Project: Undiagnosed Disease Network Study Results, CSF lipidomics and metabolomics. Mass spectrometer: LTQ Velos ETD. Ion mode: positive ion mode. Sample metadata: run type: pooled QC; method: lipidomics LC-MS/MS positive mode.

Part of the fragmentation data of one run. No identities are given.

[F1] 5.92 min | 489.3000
main peaks, over 20%:
376.1759 377.1780
other peaks, up to 20%:
149.1450 276.9760 287.8916 302.7162 307.1599 311.2181 321.1158 375.1652 409.4215 433.2393

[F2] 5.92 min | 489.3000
main peaks, over 20%:
432.3004 433.2576
other peaks, up to 20%:
375.2279 376.2050 377.1826 431.4140 471.4136 472.3599

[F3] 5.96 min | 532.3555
main peaks, over 20%:
431.2158 487.2616 515.3314
other peaks, up to 20%:
375.1728 403.2443 488.0042

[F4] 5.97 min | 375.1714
main peaks, over 20%:
263.0472 319.1098 375.1729
other peaks, up to 20%:
264.0505 320.1135

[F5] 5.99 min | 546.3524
main peaks, over 20%:
431.0619 481.1859 487.2954 488.3447 529.3491 530.4066 538.3399
other peaks, up to 20%:
237.1140 270.8853 274.0868 279.1791 291.2157 317.7845 320.8537 423.9974 432.2016 433.1739 435.3111 459.2239 469.5235 471.9880 479.3316 491.1703 505.7070 511.3778 517.8126 531.2634 536.0389

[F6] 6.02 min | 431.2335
main peaks, over 20%:
263.0467 319.1093 375.1720

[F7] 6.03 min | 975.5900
main peaks, over 20%:
375.1469 376.1467 431.1929 432.2184 487.3167 488.2910 489.2487
other peaks, up to 20%:
263.0443 264.1057 319.1365 320.0714 321.1229 377.0944 433.2038 490.0492

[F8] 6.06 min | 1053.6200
main peaks, over 20%:
509.2834 567.3406 995.5217
other peaks, up to 20%:
253.1907 299.3489 426.1590 510.1378 510.9430 545.2360 550.1953 564.2133 565.1470 568.3042 585.2941 588.2795 607.4839 679.3607 782.5268 867.7833 868.5963 874.4984 941.4745 961.6167 992.2740 993.9334 997.5788 998.6082 1029.7166

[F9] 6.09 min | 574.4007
main peaks, over 20%:
481.1023 481.7225
other peaks, up to 20%:
273.7127 295.9167 305.0905 369.3803 406.3729 437.2731 466.6819 472.2507 473.1285 482.3561 487.5344 490.3626 501.3190 507.7339 538.8781 555.5550 556.3858 557.3453 564.5458 565.4989

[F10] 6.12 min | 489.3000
main peaks, over 20%:
432.2454 433.2052
other peaks, up to 20%:
375.1174 376.1615 377.1479 431.3293 433.8514 471.3100 472.3404

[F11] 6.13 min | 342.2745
main peaks, over 20%:
132.0440 342.2705
other peaks, up to 20%:
90.0558 114.0315 115.1304 133.0402 228.2896 296.2598 324.3585 325.2697

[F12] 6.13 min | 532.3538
main peaks, over 20%:
375.1719 431.2343 487.2969
other peaks, up to 20%:
319.1093

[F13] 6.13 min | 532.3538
main peaks, over 20%:
431.2420 487.3127
other peaks, up to 20%:
375.2200 515.4512

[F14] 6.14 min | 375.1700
main peaks, over 20%:
263.0468 319.1093 375.1720

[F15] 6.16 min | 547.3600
main peaks, over 20%:
479.2414 481.0078 487.2731 529.2865 530.3388 538.5008
other peaks, up to 20%:
237.2589 291.2615 339.2140 346.2781 371.1646 373.3564 417.2499 431.4791 461.8737 469.2491 471.1111 473.3558 480.3536 488.2358 489.2350 491.1891 502.7449 504.1526 515.1984 517.3957 539.1780 541.1979

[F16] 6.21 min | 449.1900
main peaks, over 20%:
117.0099 147.0206 165.0311 243.0181
other peaks, up to 20%:
97.0047 135.0206 149.0362 159.0205 161.0363 162.0395 179.0468 197.0574 210.9918 211.0518 213.0077 215.0831 229.0027 229.0988 323.1775 331.0858 337.0494 353.1876 361.0967 371.1981 387.1492 393.1172 417.1592 449.1844

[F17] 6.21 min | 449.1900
main peaks, over 20%:
242.9816 417.1175
other peaks, up to 20%:
116.9596 147.0073 151.1220 165.0380 210.9435 212.9798 229.0608 285.0956 299.0328 361.0635 391.0691 392.0903 393.0782

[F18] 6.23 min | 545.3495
main peaks, over 20%:
345.1918 356.9391 393.4561 467.0912 473.1602 478.7395 487.6953 489.3551 492.0498 527.5132 528.3955 536.6343 540.9291
other peaks, up to 20%:
265.2800 297.2675 341.9583 385.3987 386.2928 401.8195 415.2375 444.1905 482.0127 503.2733 510.3201 513.3270 518.7926 533.4825 539.4349

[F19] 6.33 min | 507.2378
main peaks, over 20%:
400.1303 414.7801 498.7589
other peaks, up to 20%:
123.0437 165.0770 213.1515 215.1839 221.0939 274.1332 324.1567 346.7680 377.2171 387.2459 391.8354 400.7886 403.4884 406.4521 429.1746 444.4910 445.4807 447.3089 449.2265 461.5155 465.4641 471.4402 472.3021 489.4968 490.3883

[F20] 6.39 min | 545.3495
main peaks, over 20%:
184.0731
other peaks, up to 20%:
133.0853 164.8033 185.0768 205.0464 318.9890 425.2026 538.6600

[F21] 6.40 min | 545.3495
main peaks, over 20%:
184.0899 485.1885 487.4295 491.8268 527.3544 528.3763 545.3466
other peaks, up to 20%:
185.2049 251.7442 327.2605 345.2130 351.2398 356.3090 385.4220 415.4125 437.3568 460.9846 471.4475 482.7760 486.2506 501.2642 503.3148 509.2363 510.3052 513.1521 532.8010 536.5883 543.4158

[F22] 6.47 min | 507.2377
main peaks, over 20%:
498.8378
other peaks, up to 20%:
202.0971 204.1620 241.0923 279.1274 291.1082 342.0845 349.4020 369.3339 383.4377 399.6627 400.3828 407.3009 414.7919 419.2805 447.4171 448.7903 451.2442 461.3297 463.3028 469.5168 471.1511 472.2591 475.2918 488.6541 489.4169 490.4324 499.5186

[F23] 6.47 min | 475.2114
main peaks, over 20%:
307.1093 363.1721
other peaks, up to 20%:
166.0882 187.8699 199.7918 210.1410 213.0540 217.0278 289.0849 317.2062 411.9817

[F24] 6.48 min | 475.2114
main peaks, over 20%:
419.2310
other peaks, up to 20%:
217.1158 221.0380 289.2078 307.2090 345.2854 357.3731 358.2878 363.2161 371.0997 387.3170 399.0662 409.3473 414.4908 415.2686 416.9359 420.2169 429.4190 430.1797 432.0338 433.2747 434.2124 439.3612 443.1382 456.6869 457.4303 458.3239 466.5095

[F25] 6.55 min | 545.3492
main peaks, over 20%:
184.0733 185.0769
other peaks, up to 20%:
124.0813 133.0860 226.8950 238.1875 251.0921 267.7177 345.1372 347.0456 351.3194 465.1061

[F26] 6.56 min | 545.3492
main peaks, over 20%:
473.6684
other peaks, up to 20%:
184.0337 185.1619 345.2654 435.8524 467.8423 468.4871 474.4028 485.1427 486.2999 487.4067 489.2312 509.3026 513.2638 526.3581 527.3797 528.3723

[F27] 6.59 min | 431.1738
main peaks, over 20%:
271.2162 335.2149 375.1430
other peaks, up to 20%:
159.0502 213.2094 215.1677 223.0547 241.1995 243.0970 279.0822 319.0365 320.9713 335.9957 343.0938 353.2057 370.7256 371.3758 373.2318 395.3380 413.2749 414.3215

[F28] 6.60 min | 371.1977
main peaks, over 20%:
158.9552 215.0007 353.1547
other peaks, up to 20%:
83.0331 133.0989 147.1600 165.0589 177.1286 211.0814 229.2622 241.2310 259.1828 265.1420 267.1415 268.2909 269.1399 273.2499 283.2458 297.0944 311.1212 315.2142 325.1217 327.2444 329.1396 335.1187 339.1375 354.2645 355.1830

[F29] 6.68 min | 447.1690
main peaks, over 20%:
209.1084 210.0981 259.0159 272.2656 279.0884 335.1106 336.1523 391.1027 392.1057 429.4402 430.4166
other peaks, up to 20%:
129.0764 131.0675 177.0751 191.0702 192.1070 193.1617 215.1208 216.1916 223.0559 224.0020 241.0727 260.0044 280.1110 401.4412 402.3770 428.3927 431.4471

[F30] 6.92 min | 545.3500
main peaks, over 20%:
484.8723 485.5396 486.3983 487.3306 527.3828 528.4146 539.0439
other peaks, up to 20%:
345.2372 357.1853 359.1623 413.2167 415.3582 439.2400 445.2759 447.3087 451.3670 455.4020 457.3248 469.4554 474.5435 489.1377 499.3100 501.5380 502.5221 503.3700 510.3721 513.3633 526.6559

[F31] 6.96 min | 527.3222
main peaks, over 20%:
191.1485 398.1641 454.2474 510.2362
other peaks, up to 20%:
135.1210 149.0747 163.1714 327.2634 397.0679 452.0857 453.3364 467.1341 469.3231 508.5089

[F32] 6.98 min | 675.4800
main peaks, over 20%:
133.0858 563.1548 619.2170
other peaks, up to 20%:
102.0672 117.0909 124.0804 131.0701 146.0939 155.0991 175.0960 177.1120 199.1251 200.9891 221.1383 265.1632 333.0830 388.1527 389.1455 507.0916 562.1594 618.2202

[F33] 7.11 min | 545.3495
main peaks, over 20%:
438.0783 485.2042 487.2468 489.2578 526.6932 527.3900 528.3006 536.2665
other peaks, up to 20%:
295.1686 345.1760 415.2810 429.1090 437.2313 438.9690 445.2240 455.3953 457.2227 468.2928 469.4341 482.1476 484.5638 486.3794 499.5101 501.4500 503.0630 509.3119 517.5235 536.8911

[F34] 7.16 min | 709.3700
main peaks, over 20%:
649.4338 651.3462 666.4633 690.6184 691.4539 692.5743
other peaks, up to 20%:
184.0215 409.2752 481.1112 483.2181 579.3279 587.2907 611.6884 615.3906 621.2663 623.9056 633.4003 635.5281 646.1807 647.6174 653.4349 665.4190 673.3630 674.4195 677.7700 679.1260 693.2759 700.9165

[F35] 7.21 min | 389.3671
main peaks, over 20%:
133.1273 162.1426 179.1692 389.3675
other peaks, up to 20%:
116.1009 132.1211 161.1366 178.1628 298.3041 325.3153 343.3256 371.3582 372.3409

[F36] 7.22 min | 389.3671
main peaks, over 20%:
133.1030 343.3378 371.3272 372.3258 389.3717
other peaks, up to 20%:
162.1776 179.1902 297.3100 298.3070 325.3472 329.2684 344.0549 357.3516

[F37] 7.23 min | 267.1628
main peaks, over 20%:
123.1419 169.0701 183.1692 197.1731 209.0843 211.1328 221.1917 225.1331 249.1676
other peaks, up to 20%:
95.1277 137.1525 151.1813 159.1459 173.1740 176.2067 179.1928 181.0493 185.1817 189.2176 191.2341 193.1780 199.1288 203.1791 205.2048 207.1582 231.2305 235.2177 239.2434

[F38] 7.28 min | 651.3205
main peaks, over 20%:
219.1422 595.2388
other peaks, up to 20%:
203.0762 539.1833 591.3331 593.3359 633.3320

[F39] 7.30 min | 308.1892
main peaks, over 20%:
171.1290 176.1800 218.1507 267.1223 290.2480
other peaks, up to 20%:
73.1041 129.0596 168.1941 194.2447 208.1553 264.2713 272.2603 273.1981 285.1642 289.3188 291.2376

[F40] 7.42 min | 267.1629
main peaks, over 20%:
123.0831 169.1483 207.2339 249.2212
other peaks, up to 20%:
121.0174 127.1604 137.1599 143.1468 165.1946 167.1429 179.1706 181.2244 183.1266 189.2212 191.1934 193.2054 195.0480 197.1939 203.2200 205.2080 209.1665 211.1850 221.1671 225.1997 231.2781 235.2078 239.2347 264.1335

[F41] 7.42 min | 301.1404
main peaks, over 20%:
301.1427
other peaks, up to 20%:
106.0644 240.2323 283.2060

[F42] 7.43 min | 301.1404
main peaks, over 20%:
283.1368 301.1381
other peaks, up to 20%:
137.1173 151.1052 159.1801 169.1457 173.1556 177.2176 185.1064 187.1440 189.1989 191.0893 213.1603 225.1571 231.2344 237.2806 240.2566 241.1662 243.1811 245.1942 254.2053 255.3131 257.0935 259.2186 265.0822 269.2720 273.1751 284.2654

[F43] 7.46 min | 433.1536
main peaks, over 20%:
279.1255 321.0500 335.1963 377.0892
other peaks, up to 20%:
147.1490 159.1006 187.1307 193.0851 205.0739 215.1632 223.0439 226.9881 245.0354 271.2087 326.7217 401.3120 415.3933

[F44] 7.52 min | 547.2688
main peaks, over 20%:
491.1400 529.4283 530.4640
other peaks, up to 20%:
223.2711 284.1748 284.9667 319.1519 320.1495 343.2910 457.4267 462.3701 468.7890 470.4041 471.3992 472.9023 486.5031 487.2762 488.3036 489.3296 501.4342 503.4771 511.4171 512.4614 515.3571 517.8486 528.2533 537.5779 538.7733

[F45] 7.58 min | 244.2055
main peaks, over 20%:
167.1927 184.1203 186.2072 226.2784 227.1816
other peaks, up to 20%:
131.1030 134.8892 144.1784 147.1217 148.1693 163.1286 165.0892 170.1247 175.1009 183.2217 185.0005 187.2399 188.0765 191.2150 194.2489 203.0346 216.2738 225.1990 228.9979 230.1124

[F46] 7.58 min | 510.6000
main peaks, over 20%:
163.1168 164.1229 191.0896 192.0957 193.1018 210.1285
other peaks, up to 20%:
133.0840 134.0902 150.0852 162.1105 190.0836 191.1118 192.1168 209.1223 211.1331 321.0291 322.0314 491.5854 492.5957 510.6010

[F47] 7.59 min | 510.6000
main peaks, over 20%:
192.0681 210.0969 491.5764 492.5612
other peaks, up to 20%:
133.0469 134.1085 149.1197 150.0381 162.0585 163.1114 164.1181 190.0594 191.0615 193.0678 209.1876 211.0918 336.1849 398.0551 453.0305 454.0741 462.5590 493.4600

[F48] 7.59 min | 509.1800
main peaks, over 20%:
509.1846
other peaks, up to 20%:
117.0098 133.0837 147.0205 147.1168 159.0805 162.1104 163.1167 164.1230 190.0831 191.0894 192.0957 193.1020 209.1222 210.1284 215.1420 223.0524 239.0468 271.2055 279.1142 307.1093 321.0287 335.1770 397.0599 423.1116 453.1221 479.1759 491.5902

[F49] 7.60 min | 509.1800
main peaks, over 20%:
191.1202 192.0847 209.1133 210.1176 335.2068 453.1265 491.5992
other peaks, up to 20%:
149.1726 162.1361 163.1125 190.0544 193.1798 208.2384 211.1921 215.1207 223.0719 241.2169 243.2695 271.2728 279.1070 307.1545 321.1302 327.3275 389.4342 397.0418 449.1510 451.3170 479.2482

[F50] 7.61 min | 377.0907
main peaks, over 20%:
279.0930 320.9970 359.2326
other peaks, up to 20%:
133.0981 151.1543 159.0999 163.0006 177.1236 195.1102 215.1523 223.0654 244.9657 261.0736 271.1666 289.2198 313.1053 317.0921 319.1994 331.1821 333.2644 335.2318 341.2879 344.6930 345.3677 358.2887 360.1882

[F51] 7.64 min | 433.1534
main peaks, over 20%:
279.0758 320.9740 335.1630 377.0547
other peaks, up to 20%:
159.1469 215.1738 223.0442 227.0290 241.1953 245.0561 271.1752 320.1154 322.9605 326.7128 373.1922 389.2784 415.3846
